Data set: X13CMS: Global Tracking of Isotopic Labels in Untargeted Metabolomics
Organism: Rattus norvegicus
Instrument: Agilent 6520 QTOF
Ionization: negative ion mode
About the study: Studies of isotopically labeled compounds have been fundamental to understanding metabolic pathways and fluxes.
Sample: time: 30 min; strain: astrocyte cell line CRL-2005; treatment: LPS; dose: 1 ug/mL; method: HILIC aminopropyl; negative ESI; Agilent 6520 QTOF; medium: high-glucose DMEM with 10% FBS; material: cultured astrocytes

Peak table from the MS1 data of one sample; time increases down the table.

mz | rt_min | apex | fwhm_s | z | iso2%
1063.505 | 15.24 | 2.5e3 | 15 | - | -
990.514 | 15.26 | 7.6e3 | 113 | 2 | -
786.030 | 15.26 | 4.3e3 | 80 | - | -
1375.986 | 15.26 | 3.5e3 | 121 | - | -
1351.989 | 15.26 | 2.3e3 | 6 | - | -
981.508 | 15.26 | 2.3e3 | 7 | - | -
902.997 | 15.27 | 1.1e4 | 184 | - | -
1224.992 | 15.27 | 5.3e3 | 129 | - | -
1196.007 | 15.27 | 5.2e3 | 127 | - | -
1289.536 | 15.27 | 3.5e3 | 19 | - | -
1391.000 | 15.27 | 2.5e3 | 19 | - | -
1320.333 | 15.27 | 2.4e3 | 6 | - | -
908.513 | 15.29 | 7.9e3 | 115 | - | -
1166.026 | 15.29 | 7.0e3 | 95 | - | -
881.035 | 15.29 | 5.6e3 | 141 | - | -
978.494 | 15.29 | 5.0e3 | 152 | - | -
937.493 | 15.29 | 5.0e3 | 167 | - | -
1230.981 | 15.29 | 4.2e3 | 180 | - | -
1237.517 | 15.29 | 3.0e3 | 17 | - | -
913.960 | 15.29 | 2.5e3 | 10 | - | -
1363.008 | 15.29 | 2.4e3 | 9 | - | -
1269.002 | 15.29 | 2.4e3 | 16 | - | -
1019.994 | 15.30 | 9.9e3 | 163 | - | -
1248.023 | 15.30 | 6.1e3 | 102 | - | -
1148.993 | 15.30 | 5.2e3 | 179 | - | -
1045.029 | 15.30 | 3.4e3 | 88 | - | -
1293.002 | 15.30 | 3.0e3 | 58 | - | -
1413.006 | 15.30 | 2.9e3 | 75 | - | -
1421.985 | 15.30 | 2.4e3 | 25 | - | -
1255.996 | 15.30 | 2.4e3 | 8 | - | -
1388.985 | 15.32 | 3.8e3 | 139 | - | -
1510.994 | 15.32 | 3.2e3 | 95 | 1 | -
1482.005 | 15.32 | 3.0e3 | 83 | - | -
1273.002 | 15.32 | 2.7e3 | 19 | - | -
1429.995 | 15.34 | 4.2e3 | 64 | - | -
1401.005 | 15.34 | 2.9e3 | 76 | - | -
1117.989 | 15.34 | 2.8e3 | 54 | - | -
1072.018 | 15.35 | 1.2e4 | 106 | - | -
1032.014 | 15.35 | 7.5e3 | 114 | - | -
1048.974 | 15.35 | 4.9e3 | 181 | - | -
